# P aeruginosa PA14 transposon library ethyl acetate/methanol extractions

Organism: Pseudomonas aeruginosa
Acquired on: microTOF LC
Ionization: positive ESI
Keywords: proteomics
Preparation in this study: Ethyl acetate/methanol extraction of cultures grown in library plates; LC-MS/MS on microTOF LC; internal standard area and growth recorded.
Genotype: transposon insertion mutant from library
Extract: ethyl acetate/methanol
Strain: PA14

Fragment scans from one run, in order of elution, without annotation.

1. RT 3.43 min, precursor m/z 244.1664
95.089 = 0.08
98.058 = 0.06
110.075 = 0.07
130.060 = 0.06
145.050 = 0.05
146.061 = 0.08
158.051 = 0.08
159.070 = 0.58
160.074 = 0.29
161.068 = 0.12
162.057 = 0.07
171.055 = 0.06
172.084 = 0.07
173.082 = 0.08
175.063 = 0.06
184.073 = 0.20
185.083 = 0.13
186.091 = 0.11
192.045 = 0.09
197.086 = 0.13
199.050 = 0.05
212.108 = 0.05
216.112 = 0.04
218.100 = 0.05
232.089 = 0.04
242.147 = 0.04
244.169 = 1.00

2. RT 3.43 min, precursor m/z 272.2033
98.020 = 0.06
103.126 = 0.06
138.891 = 0.04
142.072 = 0.03
144.046 = 0.04
146.868 = 0.06
159.063 = 0.19
160.075 = 0.07
168.081 = 0.09
169.085 = 0.03
172.076 = 0.04
173.078 = 0.03
175.057 = 0.09
181.076 = 0.04
184.071 = 0.34
185.083 = 0.14
186.077 = 0.09
188.073 = 0.03
195.068 = 0.03
196.067 = 0.05
198.095 = 0.06
200.107 = 0.04
206.062 = 0.06
211.088 = 0.04
223.089 = 0.04
256.132 = 0.04
270.185 = 0.33
272.201 = 1.00

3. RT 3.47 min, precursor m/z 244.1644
67.057 = 0.13
120.048 = 0.13
120.096 = 0.12
155.066 = 0.13
158.064 = 0.49
159.066 = 1.00
160.075 = 0.15
162.049 = 0.11
172.075 = 0.80
173.081 = 0.22
174.061 = 0.15
175.063 = 0.12
176.068 = 0.08
184.075 = 0.35
185.088 = 0.15
186.076 = 0.08
196.076 = 0.10
197.077 = 0.11
198.089 = 0.16
208.117 = 0.07
209.978 = 0.14
210.126 = 0.08
212.099 = 0.24
214.034 = 0.13
216.099 = 0.10
242.152 = 0.28

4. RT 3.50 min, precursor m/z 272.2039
145.073 = 0.05
146.055 = 0.07
147.075 = 0.05
158.057 = 0.06
159.069 = 0.88
160.074 = 0.14
165.196 = 0.04
167.069 = 0.04
168.088 = 0.04
170.098 = 0.05
172.079 = 0.29
173.081 = 0.11
175.059 = 0.04
178.036 = 0.07
179.066 = 0.04
183.072 = 0.12
184.077 = 0.30
185.086 = 0.05
186.090 = 0.08
188.069 = 0.07
196.138 = 0.04
199.095 = 0.05
201.079 = 0.05
209.028 = 0.05
210.986 = 0.06
211.135 = 0.07
234.013 = 0.05
255.021 = 0.05
256.132 = 0.09
264.120 = 0.04
269.827 = 0.05
270.184 = 0.44
272.200 = 1.00

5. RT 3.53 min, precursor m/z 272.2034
130.067 = 0.04
141.094 = 0.03
146.056 = 0.08
157.089 = 0.04
159.067 = 0.38
160.078 = 0.06
162.049 = 0.04
165.056 = 0.03
167.077 = 0.03
168.084 = 0.11
172.077 = 0.23
173.086 = 0.07
174.086 = 0.05
175.055 = 0.06
181.961 = 0.03
183.072 = 0.03
184.076 = 0.36
185.082 = 0.16
186.086 = 0.11
198.098 = 0.04
199.095 = 0.07
200.104 = 0.06
207.061 = 0.08
225.246 = 0.04
226.079 = 0.03
256.132 = 0.03
270.187 = 0.52
272.201 = 1.00

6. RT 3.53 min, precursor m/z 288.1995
79.042 = 0.09
144.046 = 0.13
146.058 = 0.07
158.060 = 0.07
159.068 = 0.45
160.075 = 0.09
162.055 = 0.11
172.070 = 0.11
173.078 = 0.11
174.053 = 0.12
175.058 = 0.12
176.072 = 0.06
180.074 = 0.04
183.072 = 0.04
184.075 = 0.16
185.087 = 0.04
186.091 = 0.11
188.070 = 0.06
194.055 = 0.08
197.139 = 0.06
198.094 = 0.06
200.104 = 0.07
202.092 = 0.07
209.065 = 0.04
212.122 = 0.07
216.069 = 0.07
219.024 = 0.06
228.135 = 0.05
240.130 = 0.04
241.139 = 0.04
254.157 = 0.04
270.184 = 0.34
271.184 = 0.05
286.176 = 0.24
288.196 = 1.00

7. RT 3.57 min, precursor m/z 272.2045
130.060 = 0.02
145.050 = 0.07
146.050 = 0.04
146.837 = 0.02
154.068 = 0.03
158.067 = 0.03
159.066 = 0.51
160.074 = 0.08
164.999 = 0.02
168.081 = 0.04
172.073 = 0.18
173.082 = 0.06
175.071 = 0.02
179.075 = 0.02
180.083 = 0.03
184.075 = 0.25
185.080 = 0.20
186.089 = 0.11
188.073 = 0.02
198.081 = 0.02
199.104 = 0.03
200.095 = 0.03
202.092 = 0.02
215.136 = 0.03
229.156 = 0.03
256.175 = 0.02
270.188 = 0.38
272.202 = 1.00

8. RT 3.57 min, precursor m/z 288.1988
130.067 = 0.05
147.067 = 0.06
158.057 = 0.13
159.067 = 0.26
160.075 = 0.15
162.060 = 0.13
167.077 = 0.04
168.084 = 0.09
172.073 = 0.34
175.060 = 0.18
176.065 = 0.11
179.141 = 0.07
182.090 = 0.06
183.069 = 0.15
184.071 = 0.38
185.084 = 0.09
186.079 = 0.09
187.086 = 0.06
188.064 = 0.06
196.067 = 0.04
198.085 = 0.07
199.088 = 0.06
200.089 = 0.05
202.078 = 0.06
212.099 = 0.10
213.121 = 0.05
226.126 = 0.04
242.089 = 0.07
268.154 = 0.08
270.184 = 0.31
271.181 = 0.06
272.167 = 0.05
286.183 = 0.42
288.195 = 1.00

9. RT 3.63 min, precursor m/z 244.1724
81.067 = 0.03
116.052 = 0.02
120.034 = 0.03
130.070 = 0.03
131.087 = 0.02
145.973 = 0.03
146.065 = 0.02
147.065 = 0.02
154.081 = 0.03
158.062 = 0.04
159.068 = 0.30
160.070 = 0.05
162.057 = 0.03
172.074 = 0.18
175.061 = 0.06
178.913 = 0.02
182.099 = 0.03
184.072 = 0.19
185.078 = 0.11
186.090 = 0.07
200.077 = 0.03
211.107 = 0.02
239.124 = 0.04
242.151 = 0.06
244.169 = 1.00

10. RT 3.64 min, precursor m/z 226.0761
118.038 = 0.05
125.036 = 0.04
152.049 = 0.07
153.051 = 0.03
154.060 = 0.05
169.973 = 0.04
170.065 = 0.03
171.047 = 0.03
172.074 = 0.04
178.047 = 0.04
179.060 = 1.00
180.067 = 0.82
181.065 = 0.17
184.059 = 0.09
185.073 = 0.05
186.051 = 0.03
197.068 = 0.09
207.057 = 0.12
208.061 = 0.09
210.136 = 0.03
212.051 = 0.10
213.056 = 0.04
226.077 = 0.04

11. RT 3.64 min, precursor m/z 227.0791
129.052 = 0.04
139.042 = 0.05
152.051 = 0.12
153.057 = 0.13
170.048 = 0.05
172.065 = 0.04
179.060 = 0.61
180.066 = 1.00
181.071 = 0.04
182.073 = 0.07
183.055 = 0.06
184.056 = 0.11
186.022 = 0.04
197.063 = 0.06
207.056 = 0.17
208.055 = 0.12
210.112 = 0.04
212.057 = 0.15
225.066 = 0.17

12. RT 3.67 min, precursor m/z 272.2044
101.034 = 0.02
130.067 = 0.02
132.045 = 0.03
132.999 = 0.02
147.065 = 0.03
157.081 = 0.04
158.065 = 0.03
159.070 = 0.50
160.068 = 0.03
161.077 = 0.02
162.057 = 0.02
166.065 = 0.04
167.069 = 0.03
168.081 = 0.03
172.075 = 0.41
173.082 = 0.06
175.080 = 0.02
176.081 = 0.03
178.044 = 0.04
179.058 = 0.02
184.075 = 0.27
185.081 = 0.25
186.093 = 0.11
189.115 = 0.03
196.058 = 0.03
198.086 = 0.05
200.082 = 0.03
202.092 = 0.03
206.051 = 0.04
207.057 = 0.03
224.057 = 0.02
235.051 = 0.03
258.146 = 0.03
265.115 = 0.03
270.182 = 0.37
272.201 = 1.00

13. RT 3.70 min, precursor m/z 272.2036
145.050 = 0.02
159.066 = 0.28
160.071 = 0.08
168.081 = 0.03
171.054 = 0.03
172.073 = 0.18
173.080 = 0.10
174.080 = 0.02
175.068 = 0.02
178.050 = 0.05
179.059 = 0.10
184.075 = 0.26
185.083 = 0.13
186.089 = 0.05
187.095 = 0.02
196.062 = 0.02
197.065 = 0.04
198.090 = 0.04
202.083 = 0.03
206.048 = 0.09
207.055 = 0.06
208.053 = 0.04
224.057 = 0.05
225.068 = 0.04
229.079 = 0.02
234.039 = 0.02
235.046 = 0.02
240.047 = 0.02
252.072 = 0.02
254.097 = 0.02
256.047 = 0.02
256.173 = 0.02
262.104 = 0.02
269.944 = 0.02
270.185 = 0.39
272.200 = 1.00

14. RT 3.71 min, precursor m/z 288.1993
124.104 = 0.05
128.047 = 0.05
144.046 = 0.04
146.061 = 0.06
147.069 = 0.03
149.108 = 0.03
158.060 = 0.04
158.988 = 0.04
159.068 = 0.27
160.075 = 0.05
162.052 = 0.15
171.072 = 0.04
172.077 = 0.15
173.084 = 0.10
175.062 = 0.05
176.071 = 0.09
182.090 = 0.04
183.046 = 0.03
184.073 = 0.15
185.086 = 0.04
186.075 = 0.03
188.067 = 0.06
189.083 = 0.03
198.094 = 0.07
199.097 = 0.09
212.108 = 0.05
224.100 = 0.03
226.117 = 0.03
240.149 = 0.05
252.190 = 0.04
268.175 = 0.03
270.184 = 0.22
271.185 = 0.08
272.165 = 0.03
286.180 = 0.23
288.199 = 1.00

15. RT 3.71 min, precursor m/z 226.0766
115.052 = 0.03
129.030 = 0.03
131.043 = 0.03
140.058 = 0.02
144.138 = 0.04
152.049 = 0.02
153.051 = 0.07
154.068 = 0.02
155.973 = 0.02
156.068 = 0.03
157.969 = 0.04
170.065 = 0.03
179.060 = 0.52
180.067 = 1.00
181.068 = 0.12
182.077 = 0.03
183.054 = 0.03
184.068 = 0.05
197.068 = 0.06
207.060 = 0.09
208.074 = 0.03
210.117 = 0.03
212.055 = 0.10
213.065 = 0.04
213.969 = 0.03

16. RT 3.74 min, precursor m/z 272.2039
110.075 = 0.03
130.076 = 0.04
135.948 = 0.04
145.052 = 0.06
147.068 = 0.07
158.065 = 0.03
159.066 = 0.91
160.070 = 0.11
162.054 = 0.04
168.086 = 0.09
170.089 = 0.05
172.075 = 0.71
173.083 = 0.12
174.087 = 0.04
175.061 = 0.12
177.025 = 0.03
179.060 = 0.11
182.107 = 0.04
183.072 = 0.08
184.075 = 1.00
185.080 = 0.26
186.091 = 0.30
187.086 = 0.03
193.035 = 0.04
197.068 = 0.03
198.088 = 0.17
206.044 = 0.06
207.054 = 0.23
212.916 = 0.04
217.094 = 0.05
224.061 = 0.13
225.068 = 0.05
226.127 = 0.04
253.061 = 0.04
270.186 = 0.80
270.319 = 0.03

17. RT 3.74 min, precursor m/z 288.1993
129.059 = 0.04
147.074 = 0.07
148.114 = 0.03
154.068 = 0.03
158.059 = 0.09
159.066 = 0.24
160.068 = 0.10
162.054 = 0.08
163.056 = 0.03
171.091 = 0.03
172.074 = 0.15
175.062 = 0.19
176.067 = 0.06
184.071 = 0.15
185.087 = 0.02
186.076 = 0.05
188.068 = 0.06
196.085 = 0.02
198.094 = 0.08
199.064 = 0.03
200.076 = 0.04
201.078 = 0.03
202.083 = 0.02
203.063 = 0.02
211.097 = 0.04
212.088 = 0.03
223.137 = 0.03
241.144 = 0.02
245.140 = 0.03
259.161 = 0.03
268.171 = 0.02
269.169 = 0.03
270.186 = 0.33
271.191 = 0.05
286.180 = 0.42
288.196 = 1.00

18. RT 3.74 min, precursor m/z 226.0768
147.115 = 0.02
152.049 = 0.05
177.059 = 0.02
179.060 = 0.57
180.067 = 1.00
181.072 = 0.11
184.054 = 0.04
186.042 = 0.02
197.023 = 0.03
207.054 = 0.10
208.058 = 0.10
212.056 = 0.20

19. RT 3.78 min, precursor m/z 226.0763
152.052 = 0.05
153.046 = 0.04
179.057 = 0.46
180.065 = 1.00
181.071 = 0.13
182.077 = 0.02
183.064 = 0.04
184.055 = 0.03
196.057 = 0.02
197.076 = 0.02
207.054 = 0.08
208.059 = 0.05
212.055 = 0.12
213.065 = 0.03
226.075 = 0.02

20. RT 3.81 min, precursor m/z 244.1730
92.055 = 0.03
124.850 = 0.02
130.061 = 0.15
131.075 = 0.03
132.078 = 0.02
145.065 = 0.02
146.067 = 0.03
158.054 = 0.06
159.067 = 1.00
160.070 = 0.13
161.076 = 0.02
162.061 = 0.04
168.083 = 0.05
170.056 = 0.02
172.077 = 0.35
173.078 = 0.06
174.061 = 0.02
175.057 = 0.10
183.063 = 0.08
184.073 = 0.32
185.080 = 0.20
186.091 = 0.08
188.071 = 0.03
198.085 = 0.02
199.104 = 0.02
214.136 = 0.02
242.152 = 0.17

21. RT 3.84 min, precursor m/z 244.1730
130.067 = 0.07
132.074 = 0.03
145.047 = 0.06
146.058 = 0.06
147.067 = 0.06
155.066 = 0.02
156.164 = 0.02
158.053 = 0.03
159.067 = 1.00
160.073 = 0.17
162.049 = 0.03
168.072 = 0.07
169.082 = 0.05
172.075 = 0.24
173.081 = 0.13
174.070 = 0.03
175.059 = 0.07
182.064 = 0.02
184.074 = 0.38
185.076 = 0.08
186.078 = 0.03
187.092 = 0.02
198.087 = 0.09
199.095 = 0.03
227.096 = 0.02
242.153 = 0.10

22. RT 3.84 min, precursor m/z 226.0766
153.053 = 0.03
179.060 = 0.34
180.068 = 1.00
181.074 = 0.31
184.059 = 0.07
207.053 = 0.03
208.061 = 0.02
212.057 = 0.11
213.057 = 0.03

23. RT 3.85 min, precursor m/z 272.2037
128.047 = 0.01
130.064 = 0.01
145.066 = 0.02
147.092 = 0.01
159.067 = 0.26
160.072 = 0.02
161.076 = 0.01
168.078 = 0.04
170.106 = 0.01
172.075 = 0.16
173.079 = 0.05
174.091 = 0.01
175.056 = 0.02
177.059 = 0.01
180.074 = 0.01
183.103 = 0.01
184.074 = 0.20
185.081 = 0.08
186.089 = 0.06
187.095 = 0.01
188.067 = 0.01
198.091 = 0.02
202.076 = 0.01
210.080 = 0.02
228.135 = 0.03
270.185 = 0.32
272.201 = 1.00

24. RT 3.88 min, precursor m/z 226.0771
153.055 = 0.04
154.057 = 0.02
179.060 = 0.36
180.068 = 1.00
181.073 = 0.31
182.078 = 0.03
184.063 = 0.04
208.063 = 0.03
212.058 = 0.11

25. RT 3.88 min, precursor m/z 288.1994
118.066 = 0.02
146.058 = 0.06
147.066 = 0.02
156.076 = 0.03
158.059 = 0.04
159.065 = 0.28
160.070 = 0.04
161.058 = 0.02
162.055 = 0.16
170.048 = 0.02
172.073 = 0.16
173.082 = 0.04
174.071 = 0.02
175.060 = 0.19
176.064 = 0.05
183.074 = 0.02
184.075 = 0.10
185.081 = 0.04
186.084 = 0.07
188.068 = 0.04
190.071 = 0.02
196.067 = 0.02
198.090 = 0.10
199.097 = 0.02
200.109 = 0.03
201.075 = 0.02
202.088 = 0.02
212.108 = 0.02
213.115 = 0.02
246.173 = 0.02
256.173 = 0.02
270.188 = 0.17
271.190 = 0.02
285.169 = 0.03
286.179 = 0.18
288.195 = 1.00

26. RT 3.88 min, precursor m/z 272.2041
92.062 = 0.01
131.076 = 0.01
132.081 = 0.01
145.050 = 0.01
146.061 = 0.01
158.065 = 0.02
159.067 = 0.28
160.072 = 0.04
162.053 = 0.02
168.080 = 0.01
169.081 = 0.01
172.076 = 0.18
173.081 = 0.02
174.072 = 0.01
174.137 = 0.01
175.057 = 0.03
176.068 = 0.01
183.098 = 0.01
184.076 = 0.24
185.082 = 0.09
186.085 = 0.05
187.085 = 0.01
188.084 = 0.01
197.068 = 0.01
198.092 = 0.04
199.104 = 0.01
200.103 = 0.02
212.099 = 0.02
214.118 = 0.01
235.129 = 0.02
256.173 = 0.01
268.061 = 0.01
268.917 = 0.01
270.184 = 0.37
272.201 = 1.00

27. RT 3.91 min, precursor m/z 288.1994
93.055 = 0.02
116.066 = 0.02
120.041 = 0.02
144.047 = 0.02
146.053 = 0.03
147.063 = 0.04
158.062 = 0.06
159.068 = 0.35
160.070 = 0.06
162.053 = 0.09
172.076 = 0.09
173.081 = 0.02
174.061 = 0.03
175.062 = 0.15
176.064 = 0.03
183.064 = 0.03
184.074 = 0.11
185.082 = 0.02
186.087 = 0.06
187.087 = 0.05
188.071 = 0.04
191.913 = 0.02
198.091 = 0.09
202.085 = 0.04
205.030 = 0.02
212.109 = 0.04
231.062 = 0.02
240.150 = 0.02
241.149 = 0.02
242.154 = 0.02
247.134 = 0.03
254.147 = 0.02
270.178 = 0.05
271.195 = 0.03
286.180 = 0.21
288.196 = 1.00

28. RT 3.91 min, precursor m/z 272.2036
118.059 = 0.01
130.067 = 0.02
144.039 = 0.03
146.061 = 0.02
147.069 = 0.01
155.075 = 0.02
159.068 = 0.38
160.073 = 0.05
162.057 = 0.01
167.077 = 0.01
168.074 = 0.03
169.085 = 0.01
170.065 = 0.01
172.076 = 0.18
173.083 = 0.02
175.066 = 0.04
176.068 = 0.01
178.053 = 0.02
179.084 = 0.02
182.118 = 0.01
183.072 = 0.02
184.075 = 0.38
185.080 = 0.18
186.087 = 0.06
187.093 = 0.01
188.078 = 0.03
197.068 = 0.02
198.093 = 0.01
199.105 = 0.03
200.103 = 0.01
212.136 = 0.02
216.100 = 0.01
224.969 = 0.02
226.108 = 0.02
270.188 = 0.37
272.201 = 1.00

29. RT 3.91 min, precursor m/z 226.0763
105.071 = 0.10
120.048 = 0.09
129.045 = 0.05
140.081 = 0.05
149.069 = 0.08
152.050 = 0.05
153.057 = 0.05
175.156 = 0.05
179.061 = 0.52
180.067 = 1.00
181.072 = 0.31
184.056 = 0.06
185.061 = 0.08
195.098 = 0.09
196.103 = 0.05
200.068 = 0.09
207.057 = 0.03
208.053 = 0.05
210.124 = 0.15
212.051 = 0.10
223.090 = 0.05

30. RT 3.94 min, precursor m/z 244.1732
130.067 = 0.01
158.062 = 0.02
159.067 = 0.54
160.072 = 0.06
168.082 = 0.03
172.076 = 0.22
173.081 = 0.06
175.063 = 0.02
184.077 = 0.19
185.082 = 0.12
186.088 = 0.05
198.091 = 0.01
242.155 = 0.12
244.171 = 1.00

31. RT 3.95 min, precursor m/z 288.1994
116.044 = 0.23
144.043 = 0.08
146.059 = 0.34
147.110 = 0.13
158.060 = 0.49
159.068 = 0.73
160.074 = 0.22
162.053 = 0.45
168.076 = 0.08
170.065 = 0.07
172.080 = 0.16
173.085 = 0.09
174.054 = 0.19
175.062 = 0.71
176.065 = 0.15
183.072 = 0.16
184.075 = 0.74
185.070 = 0.17
186.086 = 0.45
187.100 = 0.15
188.075 = 0.16
189.070 = 0.17
198.094 = 0.26
199.086 = 0.09
200.097 = 0.15
202.102 = 0.08
211.154 = 0.12
212.099 = 0.08
213.110 = 0.08
217.067 = 0.08
226.138 = 0.09
241.139 = 0.08
242.148 = 0.12
270.187 = 0.21
271.190 = 0.10
286.180 = 1.00

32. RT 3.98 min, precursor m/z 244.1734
130.063 = 0.01
145.051 = 0.01
146.059 = 0.01
158.060 = 0.02
159.068 = 0.44
160.072 = 0.05
172.076 = 0.16
173.082 = 0.03
186.085 = 0.01
244.170 = 1.00

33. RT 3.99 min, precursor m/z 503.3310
70.065 = 0.05
159.061 = 0.09
171.130 = 0.04
172.082 = 0.04
183.150 = 0.06
189.150 = 0.04
199.033 = 0.04
242.150 = 0.03
244.166 = 1.00
245.173 = 0.24
246.179 = 0.03
247.144 = 0.05
258.151 = 0.08
260.166 = 0.54
261.167 = 0.13
293.113 = 0.04
296.276 = 0.05
300.946 = 0.04
327.123 = 0.03
344.017 = 0.05
350.276 = 0.03
461.092 = 0.04
465.743 = 0.05

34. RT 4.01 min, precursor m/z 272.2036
117.063 = 0.01
130.062 = 0.03
142.067 = 0.01
146.073 = 0.01
147.069 = 0.01
158.060 = 0.03
159.067 = 0.33
160.072 = 0.05
161.076 = 0.01
162.054 = 0.02
167.069 = 0.01
168.075 = 0.02
170.065 = 0.01
172.074 = 0.20
173.081 = 0.04
174.043 = 0.01
175.060 = 0.03
177.042 = 0.01
183.067 = 0.01
184.073 = 0.26
185.083 = 0.21
186.087 = 0.07
187.088 = 0.01
188.055 = 0.01
190.080 = 0.01
198.089 = 0.03
200.101 = 0.01
212.099 = 0.01
214.118 = 0.01
228.144 = 0.02
229.185 = 0.01
231.168 = 0.01
240.100 = 0.01
241.148 = 0.01
270.183 = 0.43
272.201 = 1.00

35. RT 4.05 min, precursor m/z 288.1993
118.065 = 0.01
121.983 = 0.01
132.037 = 0.02
144.046 = 0.02
146.059 = 0.01
147.071 = 0.05
156.049 = 0.01
158.059 = 0.10
159.066 = 0.22
160.075 = 0.03
162.054 = 0.08
172.078 = 0.07
173.080 = 0.03
175.062 = 0.23
176.067 = 0.06
177.101 = 0.01
183.068 = 0.07
184.076 = 0.12
185.080 = 0.08
186.083 = 0.08
188.074 = 0.04
188.169 = 0.01
189.077 = 0.02
198.092 = 0.09
199.105 = 0.02
202.085 = 0.04
210.801 = 0.02
214.118 = 0.02
226.120 = 0.04
227.105 = 0.01
228.134 = 0.01
244.127 = 0.01
268.169 = 0.02
270.179 = 0.02
286.177 = 0.35
288.196 = 1.00

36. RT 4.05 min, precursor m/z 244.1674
154.068 = 0.06
159.062 = 0.32
160.080 = 0.05
161.052 = 0.08
172.073 = 0.11
173.087 = 0.08
186.055 = 0.30
196.067 = 0.06
201.087 = 0.07
244.169 = 1.00

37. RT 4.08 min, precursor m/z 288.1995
103.055 = 0.03
146.058 = 0.20
147.063 = 0.06
155.066 = 0.03
156.080 = 0.03
158.059 = 0.19
159.066 = 0.74
160.064 = 0.17
162.055 = 0.43
172.076 = 0.25
173.077 = 0.12
174.054 = 0.09
175.060 = 0.65
176.064 = 0.08
177.040 = 0.04
178.078 = 0.03
183.068 = 0.14
184.072 = 0.34
185.077 = 0.07
186.078 = 0.24
187.078 = 0.07
188.072 = 0.24
190.079 = 0.03
198.090 = 0.30
199.091 = 0.08
200.102 = 0.05
202.079 = 0.04
212.104 = 0.04
213.111 = 0.03
214.111 = 0.04
215.118 = 0.04
216.099 = 0.03
228.129 = 0.04
240.139 = 0.05
270.181 = 0.04
286.179 = 1.00

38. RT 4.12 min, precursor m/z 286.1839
105.031 = 0.04
109.067 = 0.03
145.049 = 0.04
146.061 = 0.09
158.058 = 0.13
159.066 = 0.57
160.075 = 0.15
162.054 = 0.18
172.073 = 0.13
174.054 = 0.07
175.061 = 0.44
176.069 = 0.07
184.076 = 0.34
185.083 = 0.05
186.069 = 0.02
187.055 = 0.07
188.069 = 0.20
189.073 = 0.03
191.030 = 0.03
194.090 = 0.03
196.078 = 0.02
197.075 = 0.03
198.089 = 0.37
199.086 = 0.06
200.077 = 0.05
201.080 = 0.04
202.087 = 0.03
212.105 = 0.05
214.126 = 0.05
225.227 = 0.03
226.126 = 0.06
244.177 = 0.03
268.172 = 0.04
270.188 = 0.04
284.199 = 0.09
286.181 = 1.00

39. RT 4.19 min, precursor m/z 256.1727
94.066 = 0.06
146.058 = 0.18
147.063 = 0.12
154.060 = 0.07
159.069 = 0.22
160.075 = 0.07
161.919 = 0.05
172.077 = 0.22
173.087 = 0.08
175.062 = 0.75
176.068 = 0.08
177.042 = 0.05
183.069 = 0.06
184.074 = 0.51
185.086 = 0.14
186.056 = 1.00
187.052 = 0.09
188.068 = 0.19
195.113 = 0.06
196.094 = 0.06
198.089 = 0.23
200.075 = 0.22
201.079 = 0.07
202.079 = 0.11
210.108 = 0.05
214.109 = 0.05
215.089 = 0.05

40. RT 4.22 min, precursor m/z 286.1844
123.048 = 0.03
130.071 = 0.04
132.037 = 0.03
144.046 = 0.06
146.059 = 0.16
158.059 = 0.23
159.067 = 0.52
160.071 = 0.06
162.052 = 0.17
170.095 = 0.04
172.075 = 0.16
173.083 = 0.05
174.061 = 0.04
175.062 = 0.35
176.066 = 0.08
183.067 = 0.09
184.074 = 0.53
185.078 = 0.08
186.077 = 0.13
187.058 = 0.03
188.072 = 0.12
189.079 = 0.03
198.091 = 0.45
199.099 = 0.13
200.095 = 0.03
201.076 = 0.04
202.083 = 0.03
211.096 = 0.03
212.108 = 0.08
214.121 = 0.05
228.133 = 0.03
240.138 = 0.09
242.156 = 0.03
268.171 = 0.04
284.197 = 0.14
286.181 = 1.00
